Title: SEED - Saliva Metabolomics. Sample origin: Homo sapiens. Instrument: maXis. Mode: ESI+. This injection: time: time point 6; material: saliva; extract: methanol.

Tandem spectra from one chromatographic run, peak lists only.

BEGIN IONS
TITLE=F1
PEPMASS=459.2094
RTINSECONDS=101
127.087 100
155.082 55
70.066 31
244.130 25
405.188 14
147.076 12
395.167 8
130.050 8
226.121 7
323.134 7
266.109 7
267.106 7
382.169 7
331.162 6
128.089 6
353.144 6
410.164 5
451.188 5
430.701 5
433.177 5
185.090 4
245.133 4
END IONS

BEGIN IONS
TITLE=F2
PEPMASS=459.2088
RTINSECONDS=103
127.087 100
155.082 48
70.065 30
244.130 26
405.189 17
147.077 12
226.119 11
128.092 10
410.171 9
430.699 9
382.168 9
185.093 8
395.167 7
212.141 7
353.143 6
227.104 6
130.052 6
382.674 6
283.139 6
245.136 6
266.113 6
115.085 5
END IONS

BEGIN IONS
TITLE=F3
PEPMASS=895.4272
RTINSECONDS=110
895.427 100
652.305 20
244.129 9
565.273 9
741.354 7
653.308 7
437.211 6
634.296 6
635.287 6
380.192 5
127.087 5
548.246 5
155.084 4
878.405 3
323.171 3
454.248 3
877.409 3
212.139 3
498.229 2
549.234 2
508.259 2
516.243 2
END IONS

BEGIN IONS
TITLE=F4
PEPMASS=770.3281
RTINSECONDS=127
770.327 100
240.135 98
463.226 92
159.077 74
591.286 54
302.136 44
373.174 41
720.327 40
159.114 31
761.827 31
215.102 30
187.108 27
72.082 25
761.324 23
592.288 21
641.759 20
691.293 20
691.797 20
406.206 18
203.066 17
349.183 16
721.336 16
END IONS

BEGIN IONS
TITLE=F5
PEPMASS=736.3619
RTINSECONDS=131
736.361 100
110.072 17
214.131 15
727.849 14
663.326 14
197.104 13
585.302 12
257.125 11
663.826 10
599.300 10
607.813 10
728.353 9
585.802 8
599.799 8
412.195 7
258.112 7
496.263 6
608.312 6
275.136 6
728.847 5
226.120 5
439.242 5
END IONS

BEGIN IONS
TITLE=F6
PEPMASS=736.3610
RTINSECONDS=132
736.360 100
110.072 22
727.852 17
197.105 16
599.301 12
258.112 12
663.329 12
214.131 12
257.126 10
663.826 10
585.302 9
607.812 9
728.344 8
412.193 8
439.247 7
608.312 6
585.805 6
496.263 5
266.124 5
241.082 5
664.330 5
644.013 4
END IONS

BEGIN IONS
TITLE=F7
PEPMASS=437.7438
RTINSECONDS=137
127.088 100
155.082 73
244.129 63
380.230 53
283.177 52
129.103 43
186.124 30
70.066 29
126.056 17
195.114 15
147.077 14
98.061 13
381.231 12
252.135 10
284.179 8
245.132 8
167.119 7
128.090 7
312.179 7
156.086 6
227.104 6
372.224 5
END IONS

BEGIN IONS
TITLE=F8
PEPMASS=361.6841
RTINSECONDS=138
110.072 100
120.082 23
231.124 13
136.079 12
176.119 12
111.075 12
194.093 9
129.103 8
225.097 7
83.063 7
112.088 6
103.056 6
197.103 5
359.180 5
176.080 5
93.047 5
166.063 5
84.083 5
95.062 5
165.078 5
70.065 4
208.074 4
END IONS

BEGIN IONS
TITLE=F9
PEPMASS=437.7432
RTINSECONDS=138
127.087 100
155.082 75
244.130 69
283.177 53
380.230 50
129.103 46
186.125 33
70.066 30
126.056 18
147.077 18
98.061 15
381.232 13
195.114 13
252.135 11
245.133 9
284.181 9
167.119 8
128.090 8
156.085 7
312.179 6
227.103 6
372.224 5
END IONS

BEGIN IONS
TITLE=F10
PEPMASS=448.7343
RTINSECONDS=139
127.088 100
155.082 66
70.065 32
110.072 24
388.195 24
420.223 20
402.206 15
371.694 12
128.089 12
266.114 11
147.077 11
323.172 9
292.128 9
244.127 8
118.084 7
84.083 7
383.185 7
343.177 6
390.184 6
98.061 6
279.118 6
126.056 6
END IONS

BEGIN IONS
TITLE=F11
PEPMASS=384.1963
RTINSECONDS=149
110.072 100
120.082 43
231.123 15
225.099 12
136.076 11
129.103 11
176.118 9
267.112 8
84.082 7
197.104 6
226.128 6
152.084 6
166.064 6
83.061 6
113.071 5
138.066 5
239.114 5
194.092 5
179.095 5
208.075 5
177.082 5
103.055 5
END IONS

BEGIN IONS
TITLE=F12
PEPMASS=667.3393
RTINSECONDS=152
244.131 100
147.078 24
331.165 17
197.106 15
245.136 12
214.131 12
155.084 10
496.266 10
667.340 9
127.087 8
130.052 7
70.066 6
227.106 6
185.096 6
439.246 5
545.776 5
226.120 4
283.142 4
157.098 4
345.687 4
332.171 3
497.266 3
END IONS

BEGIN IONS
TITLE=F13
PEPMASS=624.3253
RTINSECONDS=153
622.036 100
157.100 30
244.133 19
129.105 13
540.012 11
185.095 11
226.122 10
283.180 6
155.084 6
283.144 6
70.067 6
127.089 5
477.993 4
186.127 4
380.230 4
147.078 4
558.021 4
158.103 4
595.647 4
380.208 3
476.001 3
565.315 3
END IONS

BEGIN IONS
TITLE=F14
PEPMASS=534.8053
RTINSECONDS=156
155.085 100
127.089 74
380.237 49
244.134 38
283.182 29
126.058 26
252.139 25
195.117 24
70.067 17
477.291 17
129.105 17
98.062 14
457.767 13
526.308 13
167.121 12
349.194 11
409.240 11
381.240 11
360.713 11
186.128 10
156.088 9
312.185 9
END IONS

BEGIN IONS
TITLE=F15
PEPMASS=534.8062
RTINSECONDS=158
155.085 100
127.090 77
380.237 49
244.135 38
283.183 33
126.058 27
195.117 24
252.140 21
70.067 19
477.291 17
129.105 16
526.309 15
98.063 14
167.122 12
186.128 11
381.241 11
349.194 10
457.768 10
360.714 10
409.241 9
156.088 9
312.185 8
END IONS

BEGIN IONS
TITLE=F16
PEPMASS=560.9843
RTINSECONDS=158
560.985 100
127.090 95
244.134 92
155.085 70
380.237 58
70.067 55
283.183 48
129.105 42
226.123 36
283.147 31
147.080 28
195.117 27
341.190 26
126.058 24
186.128 24
526.309 23
115.090 20
340.138 14
245.140 13
284.185 13
381.241 13
167.121 13
END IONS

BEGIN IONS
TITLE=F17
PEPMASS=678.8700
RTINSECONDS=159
157.101 100
244.135 59
129.105 42
226.124 37
185.096 36
155.085 31
70.068 25
127.090 22
283.146 21
283.182 20
380.235 18
565.321 17
662.373 16
186.127 14
147.080 12
195.117 11
266.118 11
323.178 11
340.168 10
198.128 10
158.103 10
252.140 9
END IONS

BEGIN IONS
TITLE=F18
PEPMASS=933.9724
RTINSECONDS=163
933.973 100
244.132 49
155.084 42
127.088 30
856.935 14
331.165 13
857.433 12
252.138 9
857.941 7
812.914 7
812.409 6
245.135 6
147.078 6
747.395 5
156.087 4
925.468 4
858.443 4
838.416 3
332.167 3
70.067 3
925.964 3
157.100 3
END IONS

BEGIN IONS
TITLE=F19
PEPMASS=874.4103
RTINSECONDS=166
874.410 100
755.833 40
608.289 33
756.335 32
380.213 31
608.786 19
504.226 19
155.075 17
663.299 16
756.834 15
727.323 15
467.230 15
226.109 15
607.784 15
283.164 15
477.260 15
70.063 14
244.120 13
599.272 13
110.067 13
214.121 13
283.129 12
END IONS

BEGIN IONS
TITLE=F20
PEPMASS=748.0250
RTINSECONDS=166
155.075 100
127.081 75
341.167 39
244.119 32
252.124 26
696.668 22
70.063 18
226.110 18
126.050 17
380.212 16
195.105 15
696.337 15
283.128 13
697.004 12
167.112 11
129.097 11
504.226 11
349.172 10
639.293 10
342.169 8
156.078 8
283.164 8
END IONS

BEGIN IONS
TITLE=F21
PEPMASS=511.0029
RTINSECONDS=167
127.081 100
155.075 94
110.067 72
244.119 66
126.051 65
70.063 57
226.109 43
380.210 34
283.163 34
98.056 33
129.097 31
147.069 27
231.114 25
120.077 24
195.103 24
283.127 23
349.177 23
462.878 23
167.111 23
468.250 22
285.125 22
477.256 21
END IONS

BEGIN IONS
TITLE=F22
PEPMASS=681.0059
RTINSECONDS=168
155.076 100
127.083 71
380.215 35
70.063 32
126.051 32
226.112 30
252.126 29
195.106 27
129.098 26
244.121 25
283.130 24
283.166 22
167.112 16
98.057 15
349.174 13
629.649 12
110.067 12
198.118 12
477.257 12
186.118 11
115.083 9
629.314 9
END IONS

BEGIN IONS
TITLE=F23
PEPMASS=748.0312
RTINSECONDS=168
155.076 100
244.121 85
127.082 83
226.111 40
126.051 34
341.171 31
70.063 31
380.215 28
110.068 26
195.106 25
283.131 25
252.126 24
283.167 23
129.098 21
167.112 19
147.072 18
496.245 16
504.230 16
504.562 16
266.105 15
477.261 15
380.175 14
END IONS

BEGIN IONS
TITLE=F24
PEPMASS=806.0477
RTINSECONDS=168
244.120 100
155.076 93
226.110 72
127.083 62
380.215 55
283.129 47
70.063 42
129.097 33
126.051 32
195.107 29
252.126 28
283.164 27
749.024 26
477.261 25
748.693 23
198.117 22
157.092 22
380.184 21
115.083 20
167.113 17
186.081 16
749.363 15
END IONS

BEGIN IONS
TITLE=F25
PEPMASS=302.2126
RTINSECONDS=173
86.099 100
157.137 61
110.074 15
231.175 8
158.139 6
185.132 5
72.082 5
120.082 5
197.106 3
136.078 3
118.088 3
185.172 3
87.102 2
114.092 2
176.122 2
111.077 2
END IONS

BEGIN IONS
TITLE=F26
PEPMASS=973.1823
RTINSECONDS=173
155.084 100
244.134 60
127.089 51
973.180 48
252.139 43
380.236 25
349.194 22
921.823 21
226.123 18
922.157 18
157.100 16
126.058 16
921.487 15
195.117 15
331.167 15
70.067 15
283.145 15
477.287 11
922.491 11
283.181 11
156.087 10
147.080 9
END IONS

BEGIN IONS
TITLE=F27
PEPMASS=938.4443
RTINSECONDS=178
226.109 100
155.076 95
938.443 71
127.082 64
885.094 63
786.385 52
885.428 49
884.764 45
786.720 41
252.123 38
786.051 36
354.164 35
157.092 34
70.063 31
380.213 29
283.128 29
297.144 24
115.082 23
198.117 22
885.766 22
900.174 22
787.052 20
END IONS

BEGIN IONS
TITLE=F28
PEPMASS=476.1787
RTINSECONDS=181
175.113 100
129.098 60
120.077 49
268.084 44
296.179 33
381.854 33
360.224 31
382.188 29
424.741 26
427.260 26
84.078 24
139.047 23
112.083 22
102.052 22
111.052 21
314.179 20
297.155 20
88.037 18
240.090 18
425.246 17
167.039 17
240.125 17
END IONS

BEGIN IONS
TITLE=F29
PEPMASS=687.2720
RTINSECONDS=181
226.111 100
136.071 98
249.150 73
70.063 51
277.144 51
157.092 50
141.097 37
115.083 31
198.117 29
279.088 29
411.135 28
283.129 28
248.079 26
169.092 25
354.164 25
213.116 24
185.085 24
251.092 24
155.076 23
380.209 23
133.056 23
127.082 21
END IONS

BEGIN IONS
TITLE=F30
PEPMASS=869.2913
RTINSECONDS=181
226.110 100
157.092 81
451.248 40
70.063 39
185.086 34
155.076 33
244.119 31
341.170 29
337.138 29
354.164 28
283.131 27
297.145 27
129.097 26
380.211 24
283.166 23
115.083 22
198.117 21
127.082 21
186.116 19
195.106 17
354.200 16
126.050 15
END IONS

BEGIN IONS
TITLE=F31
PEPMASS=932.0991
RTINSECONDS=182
885.099 100
885.433 83
786.387 82
226.111 79
884.764 78
786.054 70
786.722 69
885.768 54
354.163 49
787.053 30
297.145 28
590.043 27
337.138 24
810.063 21
886.101 21
589.791 21
198.116 20
380.214 20
664.076 20
754.037 18
115.083 18
70.063 18
END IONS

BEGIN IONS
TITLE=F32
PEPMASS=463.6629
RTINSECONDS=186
270.113 100
419.156 67
261.107 64
318.129 48
347.140 47
107.049 45
419.657 43
362.145 36
136.076 34
329.123 26
338.130 23
319.123 21
311.120 21
279.117 19
310.117 19
398.139 18
404.151 17
326.126 15
353.135 15
404.653 13
455.151 13
306.109 11
END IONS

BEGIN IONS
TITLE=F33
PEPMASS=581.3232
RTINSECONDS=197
279.134 100
261.164 39
309.690 36
327.214 31
280.138 18
310.190 17
214.129 13
70.065 12
358.215 12
197.103 11
247.166 9
299.220 9
213.138 8
295.691 8
424.265 7
195.113 7
358.715 7
529.312 6
407.241 6
544.277 6
266.151 5
328.215 5
END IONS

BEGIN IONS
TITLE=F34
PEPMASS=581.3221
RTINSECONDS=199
279.133 100
309.690 35
327.214 32
261.163 27
310.191 19
214.130 16
280.138 15
197.104 13
358.217 12
529.310 11
247.166 10
70.066 9
363.203 8
213.139 8
328.215 8
295.693 7
195.114 7
504.295 7
126.055 6
432.269 6
299.217 6
557.303 5
END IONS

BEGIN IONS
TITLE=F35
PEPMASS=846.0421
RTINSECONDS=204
458.235 100
730.384 63
426.196 58
381.177 58
555.237 57
607.325 48
365.695 45
843.466 43
359.117 43
86.097 43
670.264 40
266.149 39
244.092 37
563.807 35
834.906 33
731.390 33
228.133 33
813.049 32
807.381 31
398.201 30
226.118 30
813.379 29
END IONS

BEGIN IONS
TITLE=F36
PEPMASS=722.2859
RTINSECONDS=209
136.076 100
133.061 35
248.089 28
231.063 26
279.097 21
336.121 18
411.149 16
249.157 12
137.080 11
280.100 11
454.163 11
393.138 10
244.130 10
110.072 9
250.162 9
230.082 9
251.102 9
129.101 8
171.039 7
70.065 7
213.051 7
380.706 7
END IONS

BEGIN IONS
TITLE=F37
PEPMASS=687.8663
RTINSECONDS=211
687.867 100
480.281 15
229.156 12
297.160 12
434.231 10
631.824 10
631.324 9
618.317 8
481.286 8
496.753 7
126.057 7
270.143 7
286.181 6
70.064 6
157.095 6
383.217 6
115.085 5
END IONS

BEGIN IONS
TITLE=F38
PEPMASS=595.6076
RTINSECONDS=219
286.176 100
215.139 44
187.144 40
183.149 34
211.145 32
189.124 10
287.179 10
385.243 8
314.207 4
70.066 3
216.142 3
212.147 2
411.257 2
197.127 2
188.148 2
END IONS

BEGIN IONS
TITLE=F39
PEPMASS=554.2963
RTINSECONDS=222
389.218 100
279.134 81
195.113 68
120.081 57
376.186 51
292.164 48
181.116 42
219.149 40
473.238 24
70.065 24
390.222 21
377.189 19
361.221 18
167.118 18
280.136 17
486.271 17
244.140 17
247.143 16
458.276 16
126.055 14
441.253 13
459.274 9
END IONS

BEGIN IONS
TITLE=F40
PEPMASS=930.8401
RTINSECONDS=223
155.082 100
779.412 98
501.273 90
779.077 76
226.119 76
211.144 75
101.072 73
127.087 72
779.750 69
126.055 68
310.213 66
183.150 63
70.066 61
84.045 57
613.826 54
110.072 51
437.244 49
240.099 49
455.179 47
195.113 46
746.727 44
501.775 44
END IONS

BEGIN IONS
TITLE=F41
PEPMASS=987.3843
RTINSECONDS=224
938.898 100
941.404 99
938.394 95
987.385 78
941.905 78
939.399 50
942.408 34
939.900 26
86.097 24
500.305 24
203.139 23
582.250 22
893.872 19
929.889 15
298.176 15
942.907 14
453.208 14
590.259 13
894.375 13
940.399 12
697.276 11
280.167 11
END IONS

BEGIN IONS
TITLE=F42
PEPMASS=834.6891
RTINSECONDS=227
229.155 100
187.108 36
272.172 30
834.686 25
215.102 16
230.159 12
136.076 10
183.149 8
616.331 8
272.123 7
615.995 6
455.176 6
70.066 6
616.669 5
359.161 5
635.004 5
656.245 5
635.334 5
672.706 5
339.202 5
129.103 4
188.114 4
END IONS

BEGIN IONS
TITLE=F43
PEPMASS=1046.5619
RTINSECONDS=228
729.391 100
1046.564 81
535.287 46
730.393 44
632.338 39
438.234 18
536.290 15
876.458 14
633.341 11
609.339 10
512.288 9
731.398 8
877.467 7
415.234 5
931.505 5
439.237 5
614.330 5
610.344 5
341.180 4
484.287 4
706.386 4
204.087 4
END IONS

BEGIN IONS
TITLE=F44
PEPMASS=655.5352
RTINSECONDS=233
136.076 100
110.071 19
133.061 19
275.124 15
248.087 13
119.050 10
258.097 10
247.129 10
231.062 9
137.082 9
129.102 8
202.110 8
86.096 6
588.281 6
249.160 6
202.083 5
277.150 5
225.098 5
230.082 5
88.039 5
250.117 5
91.054 4
END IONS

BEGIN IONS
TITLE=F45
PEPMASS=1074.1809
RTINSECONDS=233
286.176 100
211.145 19
287.179 18
183.148 13
204.086 11
274.091 8
385.247 7
189.122 6
70.066 5
366.139 4
126.056 4
979.126 4
138.056 3
186.075 3
86.096 3
169.098 3
168.065 3
302.172 3
896.397 3
939.766 3
240.134 3
812.685 3
END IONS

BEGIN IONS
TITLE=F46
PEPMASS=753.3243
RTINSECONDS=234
136.076 100
248.089 22
231.061 18
133.061 14
749.709 13
86.098 11
279.097 9
750.046 8
230.075 7
251.103 7
110.071 7
411.150 7
137.080 7
277.149 6
249.158 6
280.101 6
213.052 6
129.102 5
202.084 5
635.631 5
749.382 5
232.062 4
END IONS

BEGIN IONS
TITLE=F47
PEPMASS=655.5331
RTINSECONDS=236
136.076 100
275.126 18
258.101 18
133.061 16
110.071 14
137.080 11
248.089 10
231.062 10
91.054 8
86.097 8
213.050 7
119.050 7
279.100 7
251.106 7
365.145 6
155.078 5
230.077 5
247.127 5
217.133 5
129.104 5
276.130 5
466.213 4
END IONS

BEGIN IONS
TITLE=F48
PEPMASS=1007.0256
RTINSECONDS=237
1007.026 100
585.304 9
263.139 5
1005.472 4
1005.218 4
586.306 4
323.170 3
226.119 2
204.089 2
136.077 2
1004.975 2
186.072 2
878.424 2
488.249 2
355.162 2
138.056 2
126.056 1
411.156 1
578.317 1
179.033 1
268.140 1
861.462 1
END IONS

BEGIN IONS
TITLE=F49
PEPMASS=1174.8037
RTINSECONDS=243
548.230 100
1043.450 61
1043.950 57
211.144 53
310.212 50
433.204 45
808.381 42
661.313 41
832.307 38
304.161 37
583.236 37
888.847 37
889.352 34
698.259 32
832.807 31
183.149 28
1044.455 28
541.224 26
454.194 26
699.251 26
175.119 26
549.234 25
END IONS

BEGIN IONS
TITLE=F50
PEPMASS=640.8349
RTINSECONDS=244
333.062 100
263.139 34
334.063 11
533.307 8
323.170 7
264.141 7
585.300 5
136.076 4
70.066 4
233.128 4
226.119 4
335.061 3
505.312 3
462.268 3
337.223 3
252.135 3
534.307 2
END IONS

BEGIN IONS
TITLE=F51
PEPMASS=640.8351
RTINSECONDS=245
263.139 100
323.172 22
136.076 17
264.143 17
70.065 17
226.117 16
333.063 15
533.305 14
505.310 13
212.140 13
233.128 11
585.304 9
462.267 9
252.135 7
337.222 7
155.082 7
534.311 7
434.276 7
625.330 6
295.175 6
436.253 6
261.123 5
END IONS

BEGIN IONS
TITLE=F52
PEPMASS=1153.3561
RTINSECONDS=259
279.134 100
1080.081 14
280.137 14
835.432 12
544.274 11
1080.579 10
1079.574 9
983.023 8
982.523 7
126.056 6
875.961 6
195.113 6
837.442 6
934.500 6
983.525 5
836.432 5
662.864 5
167.117 5
70.066 5
885.974 5
1081.084 5
885.472 5
END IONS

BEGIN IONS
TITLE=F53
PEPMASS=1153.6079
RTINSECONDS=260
279.135 100
280.136 14
1080.076 12
983.025 10
835.436 10
1079.573 10
662.361 9
544.280 8
850.444 7
70.066 7
1080.568 7
982.529 7
934.495 7
818.094 7
195.113 6
126.055 6
885.466 6
875.961 5
885.973 5
875.465 5
120.081 5
983.525 5
END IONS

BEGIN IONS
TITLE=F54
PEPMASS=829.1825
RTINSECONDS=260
376.187 100
473.237 72
667.341 67
714.378 62
279.133 60
714.882 58
570.293 44
302.150 42
195.114 40
323.170 40
668.343 34
120.081 33
274.156 32
126.055 27
715.380 24
474.242 24
700.382 22
217.135 20
573.792 19
764.395 18
292.167 18
400.207 18
END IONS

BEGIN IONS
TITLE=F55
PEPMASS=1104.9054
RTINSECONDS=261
473.238 100
376.186 96
667.343 57
861.447 57
570.289 56
279.133 29
862.452 28
474.241 24
818.095 20
377.190 18
818.426 17
571.292 17
714.378 17
668.346 16
850.442 16
817.760 15
195.112 14
1104.905 14
875.962 13
70.066 12
863.451 11
264.170 11
END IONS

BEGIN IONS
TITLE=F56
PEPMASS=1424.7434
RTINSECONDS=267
632.338 100
438.234 43
633.340 41
535.288 30
341.182 27
729.395 21
779.405 14
439.240 10
536.287 9
1259.004 8
634.347 8
1259.663 5
614.328 5
1226.637 5
264.172 5
472.222 5
342.185 5
731.394 4
780.411 4
1258.664 4
730.389 4
167.120 4
END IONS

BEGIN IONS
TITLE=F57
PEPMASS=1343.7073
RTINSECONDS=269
729.391 100
310.175 78
535.286 46
438.236 42
730.392 36
632.339 27
213.124 18
614.334 17
1016.031 16
1306.694 16
195.112 15
341.182 15
1307.194 14
876.466 14
536.289 14
633.342 13
1015.536 12
311.181 12
323.171 11
731.399 11
120.081 11
439.236 10
END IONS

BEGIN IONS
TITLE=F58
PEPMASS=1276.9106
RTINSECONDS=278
696.370 100
1121.922 94
1121.585 77
1275.401 71
729.391 69
1122.254 61
1275.151 47
1276.905 46
697.372 40
535.285 39
233.128 37
1126.907 35
1121.254 34
195.113 32
1122.591 32
438.232 32
1018.533 31
730.394 31
1024.525 30
126.055 29
1056.886 27
261.123 26
END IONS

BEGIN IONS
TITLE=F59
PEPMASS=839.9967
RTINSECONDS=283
136.076 100
120.081 61
212.104 15
129.103 14
110.071 13
86.097 13
201.123 12
159.088 9
137.079 9
187.106 8
596.821 8
789.915 8
91.055 8
733.380 7
119.049 7
155.083 7
790.412 6
278.115 6
733.880 6
226.119 6
718.328 5
267.146 5
END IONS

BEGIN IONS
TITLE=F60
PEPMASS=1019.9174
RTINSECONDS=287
136.076 100
120.081 40
129.103 18
212.103 16
718.332 14
774.872 14
86.097 14
187.143 13
137.079 12
297.194 12
612.784 12
718.832 11
279.096 10
201.123 9
775.369 9
325.186 8
91.055 8
733.370 8
159.087 8
84.045 7
110.071 7
199.180 7
END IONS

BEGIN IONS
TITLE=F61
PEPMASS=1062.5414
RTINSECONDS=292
120.081 100
313.155 100
258.110 58
425.238 56
783.419 47
235.109 46
783.916 46
825.462 40
207.113 39
397.245 37
819.439 35
86.097 35
818.938 34
304.127 33
850.428 28
849.922 27
407.230 27
645.864 27
329.146 27
678.394 24
242.149 22
487.217 21
END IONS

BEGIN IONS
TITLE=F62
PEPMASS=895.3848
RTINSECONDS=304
136.076 100
120.082 57
159.092 18
86.097 17
110.072 15
129.102 12
201.124 11
212.103 11
733.367 10
733.875 10
789.908 10
119.048 10
130.063 9
235.110 9
267.149 8
790.420 8
91.055 7
121.084 7
137.080 7
283.144 7
279.100 7
612.787 6
END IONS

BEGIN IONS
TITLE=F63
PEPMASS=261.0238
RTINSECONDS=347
131.002 100
149.012 47
167.024 13
112.992 9
100.992 8
166.979 7
184.989 6
98.974 5
186.985 5
168.975 4
134.996 4
END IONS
